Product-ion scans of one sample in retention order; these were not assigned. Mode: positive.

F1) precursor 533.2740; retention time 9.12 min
```
* 128.9565 -> 20.3,
* 161.0551 -> 21.7,
* 179.1020 -> 19.3,
* 225.1516 -> 19.3,
* 232.1307 -> 23.5,
* 301.2059 -> 18.9,
* 355.0657 -> 20.3,
* 421.3056 -> 37.8,
* 422.3109 -> 38.2,
* 430.2058 -> 28.1,
* 456.2272 -> 31.3,
* 461.2592 -> 21.2,
* 465.3399 -> 29.0,
* 467.3485 -> 53.9,
* 468.3507 -> 38.7,
* 472.1982 -> 22.6,
* 473.2627 -> 20.7,
* 495.2842 -> 20.3,
* 499.8305 -> 19.8,
* 500.2242 -> 47.5,
* 501.2139 -> 29.9,
* 505.2605 -> 26.7,
* 506.2532 -> 29.9,
* 514.3791 -> 19.8,
* 515.2479 -> 100.0,
* 516.2481 -> 57.6,
* 531.2262 -> 26.7,
* 531.3771 -> 24.0
```

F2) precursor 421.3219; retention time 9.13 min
```
* 95.0948 -> 68.4,
* 128.0810 -> 63.2,
* 186.0973 -> 86.0,
* 207.1388 -> 73.7,
* 208.7892 -> 61.4,
* 211.1658 -> 71.9,
* 251.1741 -> 66.7,
* 269.1789 -> 68.4,
* 313.1946 -> 50.9,
* 355.2645 -> 77.2,
* 368.2411 -> 63.2,
* 373.2039 -> 61.4,
* 381.2018 -> 75.4,
* 383.2876 -> 66.7,
* 383.8022 -> 100.0,
* 391.3057 -> 70.2,
* 403.3285 -> 47.4,
* 403.7823 -> 68.4,
* 407.3211 -> 80.7,
* 419.3176 -> 47.4
```

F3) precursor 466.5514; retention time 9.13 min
```
* 119.1597 -> 46.0,
* 165.1603 -> 62.1,
* 169.1928 -> 49.4,
* 175.1182 -> 46.0,
* 195.1208 -> 48.3,
* 197.1278 -> 41.4,
* 242.2861 -> 49.4,
* 262.8262 -> 46.0,
* 268.2849 -> 41.4,
* 325.2431 -> 40.2,
* 328.7343 -> 49.4,
* 330.1215 -> 52.9,
* 332.2224 -> 44.8,
* 360.0751 -> 41.4,
* 391.3357 -> 43.7,
* 405.3155 -> 40.2,
* 407.0966 -> 63.2,
* 407.3135 -> 47.1,
* 412.2815 -> 42.5,
* 419.3720 -> 41.4,
* 421.2859 -> 56.3,
* 422.3086 -> 100.0,
* 423.3121 -> 90.8,
* 436.2834 -> 43.7,
* 436.7949 -> 47.1,
* 451.3064 -> 40.2,
* 463.2105 -> 40.2,
* 464.3490 -> 51.7
```

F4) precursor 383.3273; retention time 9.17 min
```
* 125.0917 -> 61.8,
* 141.1315 -> 69.1,
* 149.0910 -> 72.0,
* 153.0935 -> 54.4,
* 158.0085 -> 55.9,
* 171.1118 -> 54.4,
* 175.1475 -> 73.5,
* 177.1234 -> 57.3,
* 189.1182 -> 55.9,
* 227.1905 -> 63.2,
* 237.1526 -> 67.6,
* 245.1586 -> 63.2,
* 257.2357 -> 69.1,
* 287.1022 -> 63.2,
* 295.1985 -> 88.2,
* 296.1911 -> 52.9,
* 304.2574 -> 57.3,
* 311.2863 -> 57.3,
* 335.2519 -> 70.6,
* 337.0802 -> 60.3,
* 352.3338 -> 72.0,
* 363.2816 -> 72.0,
* 364.3601 -> 55.9,
* 365.3169 -> 100.0,
* 366.3651 -> 64.7,
* 367.3283 -> 58.8,
* 371.2693 -> 55.9,
* 381.2966 -> 100.0
```

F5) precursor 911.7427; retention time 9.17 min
```
* 184.0749 -> 6.7,
* 214.1237 -> 6.4,
* 226.9506 -> 11.0,
* 231.9705 -> 6.4,
* 243.9407 -> 6.7,
* 279.0552 -> 6.7,
* 339.2030 -> 5.8,
* 377.2414 -> 6.1,
* 391.3419 -> 7.6,
* 393.7790 -> 6.1,
* 419.3280 -> 6.7,
* 464.3301 -> 6.1,
* 466.5271 -> 6.6,
* 467.3486 -> 100.0,
* 468.3572 -> 40.3,
* 469.3443 -> 6.0,
* 485.3673 -> 7.2,
* 494.5678 -> 7.9,
* 504.3448 -> 7.2,
* 513.3423 -> 6.9,
* 522.6023 -> 7.0,
* 553.2667 -> 11.6,
* 569.2731 -> 7.5,
* 648.2827 -> 8.4,
* 651.4031 -> 6.6,
* 890.1835 -> 7.9,
* 909.5615 -> 9.5,
* 909.6602 -> 7.5
```

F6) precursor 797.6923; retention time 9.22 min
```
* 155.8145 -> 4.6,
* 163.0088 -> 5.0,
* 165.0890 -> 5.3,
* 196.0733 -> 3.9,
* 226.9517 -> 4.4,
* 279.0254 -> 4.9,
* 353.3002 -> 100.0,
* 354.3078 -> 24.7,
* 415.2460 -> 4.2,
* 416.2809 -> 4.8,
* 435.2871 -> 4.2,
* 458.9974 -> 4.0,
* 465.3410 -> 11.0,
* 467.3498 -> 40.2,
* 468.3545 -> 9.7,
* 470.3239 -> 4.4,
* 473.2291 -> 4.1,
* 485.3426 -> 4.2,
* 493.2675 -> 4.2,
* 547.1069 -> 4.0,
* 573.7554 -> 4.1,
* 581.9802 -> 4.1,
* 585.8423 -> 4.4,
* 633.0936 -> 4.8,
* 721.3118 -> 4.7,
* 763.5221 -> 4.0,
* 764.8481 -> 4.2,
* 794.5605 -> 5.2
```

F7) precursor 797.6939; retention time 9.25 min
```
* 128.9501 -> 7.3,
* 137.0939 -> 7.1,
* 206.0922 -> 7.7,
* 303.2465 -> 7.3,
* 319.1368 -> 7.1,
* 320.8831 -> 8.9,
* 326.1744 -> 8.2,
* 329.2045 -> 7.5,
* 337.2632 -> 7.8,
* 353.3014 -> 100.0,
* 354.3024 -> 26.4,
* 423.3322 -> 8.0,
* 464.3557 -> 7.8,
* 465.3352 -> 18.4,
* 466.3506 -> 7.3,
* 467.3140 -> 11.7,
* 467.3501 -> 28.3,
* 468.3532 -> 9.2,
* 469.3640 -> 11.8,
* 476.2695 -> 8.3,
* 483.3060 -> 7.5,
* 485.3122 -> 9.9,
* 513.2390 -> 7.7,
* 556.4438 -> 7.8,
* 641.1876 -> 8.3,
* 729.5456 -> 7.1,
* 777.0399 -> 7.3,
* 795.5423 -> 8.7
```

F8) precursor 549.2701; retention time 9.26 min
```
* 121.0775 -> 37.8,
* 150.0039 -> 23.8,
* 217.1226 -> 25.4,
* 220.1007 -> 27.6,
* 353.3088 -> 40.0,
* 361.2744 -> 26.5,
* 375.2650 -> 28.1,
* 437.2538 -> 26.5,
* 437.2954 -> 25.4,
* 447.2199 -> 24.3,
* 449.2332 -> 30.8,
* 476.2586 -> 25.4,
* 477.2668 -> 100.0,
* 478.2769 -> 75.1,
* 483.3367 -> 27.6,
* 484.3042 -> 26.5,
* 490.2255 -> 25.9,
* 493.2253 -> 27.0,
* 501.1989 -> 31.9,
* 503.2488 -> 76.8,
* 504.2509 -> 54.0,
* 505.2637 -> 84.3,
* 513.4555 -> 25.4,
* 521.2576 -> 53.5,
* 530.4167 -> 46.5,
* 531.2368 -> 28.1,
* 531.4117 -> 34.6,
* 532.2485 -> 24.9
```

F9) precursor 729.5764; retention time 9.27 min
```
* 226.9561 -> 48.4,
* 235.0996 -> 59.4,
* 240.1251 -> 50.6,
* 244.1700 -> 53.8,
* 283.1389 -> 49.5,
* 349.1754 -> 52.8,
* 353.3040 -> 95.6,
* 388.2834 -> 60.5,
* 398.2853 -> 53.8,
* 400.2938 -> 50.6,
* 402.1277 -> 49.5,
* 411.3297 -> 72.5,
* 425.2287 -> 51.7,
* 494.5745 -> 62.7,
* 508.3922 -> 55.0,
* 525.2650 -> 58.2,
* 558.3354 -> 67.1,
* 562.3874 -> 53.8,
* 564.9675 -> 58.2,
* 567.3260 -> 53.8,
* 664.4246 -> 50.6,
* 685.4302 -> 74.8,
* 686.4304 -> 53.8,
* 687.4301 -> 76.9,
* 697.3972 -> 49.5,
* 726.2472 -> 50.6,
* 726.5132 -> 79.1,
* 727.4402 -> 100.0
```

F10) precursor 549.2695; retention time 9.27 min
```
* 162.0945 -> 38.0,
* 221.1553 -> 29.3,
* 223.0775 -> 34.0,
* 223.1756 -> 42.7,
* 237.2592 -> 36.7,
* 270.2377 -> 32.7,
* 286.1679 -> 29.3,
* 353.3030 -> 30.0,
* 358.3094 -> 31.3,
* 380.2150 -> 28.0,
* 402.1996 -> 36.7,
* 449.2273 -> 35.3,
* 449.2708 -> 30.0,
* 470.3829 -> 31.3,
* 477.2712 -> 100.0,
* 479.1519 -> 31.3,
* 479.2714 -> 33.3,
* 493.2276 -> 68.0,
* 494.2079 -> 30.7,
* 495.3192 -> 28.0,
* 502.2447 -> 32.7,
* 503.2414 -> 86.7,
* 504.2534 -> 30.7,
* 505.2560 -> 28.0,
* 506.2648 -> 34.7,
* 506.3210 -> 31.3,
* 530.4122 -> 58.0,
* 547.3755 -> 39.3
```

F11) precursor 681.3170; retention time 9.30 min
```
* 240.9243 -> 3.1,
* 327.1513 -> 3.3,
* 353.3006 -> 100.0,
* 354.3026 -> 27.6,
* 355.3062 -> 3.1,
* 397.3263 -> 7.6,
* 436.2202 -> 3.4,
* 462.2488 -> 3.9,
* 466.1958 -> 3.4,
* 479.2032 -> 5.8,
* 516.2001 -> 4.4,
* 517.2223 -> 5.9,
* 536.2924 -> 3.3,
* 561.2437 -> 5.0,
* 563.2687 -> 6.0,
* 565.2671 -> 8.1,
* 580.2648 -> 7.8,
* 589.2486 -> 6.7,
* 590.2451 -> 5.9,
* 591.2568 -> 4.4,
* 607.2467 -> 3.3,
* 663.2787 -> 14.3,
* 664.2761 -> 4.2,
* 665.2875 -> 5.3
```

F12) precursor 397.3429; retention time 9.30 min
```
* 130.0934 -> 77.9,
* 145.1001 -> 41.9,
* 149.0977 -> 53.5,
* 149.1268 -> 50.0,
* 173.0917 -> 100.0,
* 174.1000 -> 48.8,
* 174.1184 -> 63.9,
* 175.1083 -> 43.0,
* 215.0847 -> 46.5,
* 227.1356 -> 58.1,
* 248.1732 -> 55.8,
* 251.1830 -> 41.9,
* 253.1680 -> 53.5,
* 267.2063 -> 41.9,
* 271.1576 -> 53.5,
* 307.8566 -> 54.6,
* 328.1961 -> 75.6,
* 363.3222 -> 45.3,
* 378.3385 -> 41.9,
* 395.2757 -> 40.7
```

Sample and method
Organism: Cyanobacteria
MS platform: maXis
Preparation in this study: Cyanobacterial extracts fractionated in 96-well plates, analyzed by LC-ESI-qToF MS/MS on a maXis instrument.
Method: LC-ESI-qToF MS/MS, maXis
Study: Cyanobacteria
